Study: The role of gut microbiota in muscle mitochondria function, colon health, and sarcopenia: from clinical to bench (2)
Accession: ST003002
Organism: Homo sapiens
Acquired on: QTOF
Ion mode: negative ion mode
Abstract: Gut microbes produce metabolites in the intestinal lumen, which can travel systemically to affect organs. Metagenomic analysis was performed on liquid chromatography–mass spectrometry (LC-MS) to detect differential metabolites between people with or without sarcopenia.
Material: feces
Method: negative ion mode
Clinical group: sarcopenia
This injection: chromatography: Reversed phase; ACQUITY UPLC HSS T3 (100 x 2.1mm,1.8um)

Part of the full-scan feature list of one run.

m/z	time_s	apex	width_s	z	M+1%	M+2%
363.216	463	4.5e2	3	-	-	-
260.946	463	3.1e2	5	-	-	-
59.015	464	1.2e3	5	-	-	-
499.916	464	3.3e2	40	-	-	-
437.248	464	3.3e2	3	-	-	-
247.893	464	2.5e2	4	-	-	-
313.237	464	3.9e2	3	-	-	-
240.924	464	3.1e2	4	-	-	-
499.330	465	8.3e2	3	-	-	-
509.256	465	4.9e2	9	-	-	-
472.312	465	4.5e2	2	-	-	-
143.991	465	4.4e2	7	-	-	-
436.245	465	1.2e3	4	-	-	-
500.336	465	4.6e2	2	-	-	-
311.222	466	3.5e2	7	-	-	-
171.103	466	3.0e2	8	-	-	-
293.175	466	2.8e2	3	-	-	-
535.213	467	4.8e2	3	-	-	-
545.241	467	3.6e2	3	-	-	-
137.892	467	2.7e2	5	-	-	-
493.356	467	1.2e3	4	-	-	-
550.091	467	7.8e2	3	-	-	-
483.240	467	7.2e2	3	-	-	-
494.362	467	6.7e2	3	-	-	-
569.163	467	5.1e2	3	-	-	-
493.293	467	4.4e2	93	-	-	-
472.229	468	1.3e3	4	-	-	-
469.256	468	9.3e2	4	-	-	-
548.093	468	8.6e2	4	-	-	-
445.211	468	8.3e2	3	-	-	-
447.310	468	7.5e2	6	-	-	-
447.274	468	5.2e2	3	-	-	-
556.350	468	4.2e2	3	-	-	-
551.189	468	4.0e2	2	-	-	-
132.901	468	3.2e2	5	-	-	-
548.217	468	2.9e2	2	-	-	-
243.790	468	5.3e2	46	-	-	-
420.251	468	4.0e2	2	-	-	-
98.956	469	3.7e2	11	-	-	-
160.935	469	3.5e2	13	-	-	-
529.866	470	3.5e2	37	-	-	-
770.861	470	3.3e2	28	-	-	-
313.238	470	9.1e2	3	-	-	-
97.931	470	3.6e2	17	-	-	-
178.834	471	4.3e2	10	-	-	-
284.930	471	2.9e2	3	-	-	-
425.244	472	8.6e2	4	-	-	-
260.946	472	3.6e2	7	-	-	-
281.248	472	5.1e2	63	-	-	-
497.293	472	5.0e2	19	-	-	-
197.963	472	3.0e2	10	-	-	-
650.866	472	2.8e2	7	-	-	-
101.002	473	4.1e2	71	-	-	-
452.264	473	4.0e2	2	-	-	-
417.263	473	4.7e2	3	-	-	-
270.974	473	3.9e2	17	-	-	-
204.000	473	2.4e2	4	-	-	-
172.142	474	2.8e2	8	-	-	-
449.160	474	3.4e2	2	-	-	-
222.829	475	2.9e2	10	-	-	-
172.884	476	6.2e2	66	-	-	-
143.991	476	3.8e2	4	-	-	-
634.888	476	3.5e2	30	-	-	-
197.930	477	2.9e2	4	-	-	-
408.250	477	5.3e2	3	-	-	-
247.892	478	4.1e2	25	-	-	-
241.793	478	7.4e2	45	-	-	-
199.902	478	6.8e2	26	-	-	-
955.968	478	4.8e2	453	-	-	-
173.013	478	3.7e2	18	-	-	-
241.216	479	1.1e3	7	-	-	-
453.230	479	1.0e3	6	1	36	-
523.238	479	1.0e3	7	-	-	-
538.186	479	1.0e3	6	-	-	-
877.528	480	4.5e2	3	-	-	-
496.219	480	4.2e2	3	-	-	-
191.857	480	3.3e2	5	-	-	-
102.924	480	3.9e2	17	-	-	-
451.305	481	4.2e2	3	-	-	-
768.861	481	3.5e2	39	-	-	-
391.284	481	4.0e2	2	-	-	-
650.865	481	3.5e2	15	-	-	-
216.855	482	2.5e2	5	-	-	-
183.175	483	5.5e2	42	-	-	-
132.900	483	3.3e2	4	-	-	-
159.939	483	2.5e2	7	-	-	-
178.834	487	3.0e2	8	-	-	-
201.904	487	4.1e2	15	-	-	-
189.860	487	3.3e2	13	-	-	-
499.308	488	8.2e2	7	-	-	-
391.284	488	3.3e2	3	-	-	-
240.924	489	3.3e2	7	-	-	-
241.217	489	1.1e3	4	-	-	-
877.528	489	9.5e2	3	1	44	-
496.219	489	4.8e2	4	-	-	-
160.935	489	3.6e2	8	-	-	-
536.228	489	3.6e2	3	-	-	-
520.264	490	4.2e2	2	-	-	-
199.170	490	3.7e2	12	-	-	-
132.900	491	3.9e2	4	-	-	-
983.990	491	3.3e2	22	-	-	-
523.307	492	6.7e2	8	-	-	-
270.974	492	3.8e2	14	-	-	-
515.267	492	3.3e2	3	-	-	-
60.988	492	2.8e2	11	-	-	-
279.766	492	3.7e2	3	-	-	-
284.931	492	2.9e2	8	-	-	-
244.199	493	3.8e2	16	-	-	-
194.927	493	3.4e2	2	-	-	-
191.858	494	2.9e2	10	-	-	-
201.904	494	4.0e2	5	-	-	-
650.863	494	3.0e2	4	-	-	-
143.991	496	3.2e2	5	-	-	-
257.211	496	2.9e2	11	-	-	-
455.246	496	1.3e3	6	1	30	-
473.287	497	8.2e2	4	-	-	-
573.194	497	5.6e2	3	-	-	-
555.222	497	5.1e2	2	-	-	-
511.233	497	4.9e2	3	-	-	-
557.311	497	3.9e2	7	-	-	-
284.930	497	3.4e2	4	-	-	-
805.557	498	1.1e3	3	1	54	-
531.201	498	6.3e2	2	-	-	-
487.271	498	3.7e2	3	-	-	-
554.122	498	7.9e2	3	-	-	-
552.124	498	7.7e2	3	-	-	-
576.187	498	6.1e2	2	-	-	-
516.306	499	4.7e2	8	-	-	-
197.962	499	3.6e2	22	-	-	-
137.892	499	6.9e2	9	-	-	-
534.190	500	3.3e2	3	-	-	-
132.900	500	1.0e3	7	-	-	-
871.608	500	4.1e2	2	-	-	-
534.303	501	8.6e2	4	1	56	-
171.139	501	7.8e2	5	-	-	-
599.173	501	4.7e2	3	-	-	-
597.177	501	4.5e2	4	-	-	-
779.542	501	4.4e2	2	-	-	-
495.300	501	3.4e2	4	-	-	-
435.330	501	1.0e3	4	-	-	-
895.659	501	1.0e3	3	-	-	-
896.665	501	9.7e2	3	1	48	-
534.266	501	8.1e2	4	-	-	-
535.265	501	5.0e2	3	-	-	-
315.253	501	4.9e2	2	-	-	-
474.247	501	3.3e2	3	-	-	-
498.325	502	5.3e2	2	-	-	-
576.252	502	4.3e2	3	-	-	-
183.140	502	2.5e2	3	-	-	-
494.294	502	7.5e2	6	-	-	-
518.338	502	6.9e2	5	1	53	-
556.285	502	3.6e2	3	-	-	-
768.861	502	2.8e2	4	-	-	-
497.293	503	4.3e2	12	-	-	-
578.344	504	3.5e2	2	-	-	-
557.441	504	7.0e2	3	-	-	-
281.248	504	4.0e2	13	-	-	-
197.963	504	3.4e2	4	-	-	-
186.158	505	3.1e2	9	-	-	-
500.911	505	3.0e2	11	-	-	-
101.925	505	2.8e2	11	-	-	-
229.181	505	6.7e2	4	-	-	-
143.991	505	4.0e2	5	-	-	-
476.277	505	3.9e2	3	-	-	-
259.815	505	3.6e2	3	-	-	-
145.865	505	3.4e2	3	-	-	-
119.947	505	3.2e2	6	-	-	-
170.887	506	6.0e2	38	-	-	-
195.933	506	5.0e2	18	-	-	-
176.836	506	3.2e2	3	-	-	-
219.845	507	7.4e2	7	-	-	-
221.842	507	4.5e2	17	-	-	-
464.277	507	9.6e2	3	-	-	-
257.819	507	6.4e2	16	-	-	-
255.821	507	6.0e2	18	-	-	-
244.199	507	4.3e2	20	-	-	-
249.187	507	3.6e2	2	-	-	-
143.869	508	3.8e2	17	-	-	-
185.118	508	3.1e2	3	-	-	-
138.019	508	2.8e2	5	-	-	-
507.243	509	5.8e2	3	-	-	-
102.924	509	3.7e2	21	-	-	-
60.988	509	3.1e2	6	-	-	-
522.190	509	7.0e2	4	-	-	-
449.326	509	6.3e2	3	-	-	-
241.793	509	6.0e2	18	-	-	-
255.232	509	5.5e2	5	-	-	-
552.201	509	3.7e2	3	-	-	-
159.939	509	3.0e2	2	-	-	-
516.306	510	4.4e2	5	-	-	-
415.280	511	4.4e2	3	-	-	-
786.425	511	4.0e2	3	-	-	-
284.931	512	3.8e2	38	-	-	-
493.291	512	3.1e2	5	-	-	-
453.232	513	3.7e2	4	-	-	-
141.016	513	1.1e3	54	-	-	-
241.181	513	8.7e2	26	-	-	-
204.970	513	3.0e2	3	-	-	-
398.218	514	4.8e2	2	-	-	-
770.861	514	3.2e2	12	-	-	-
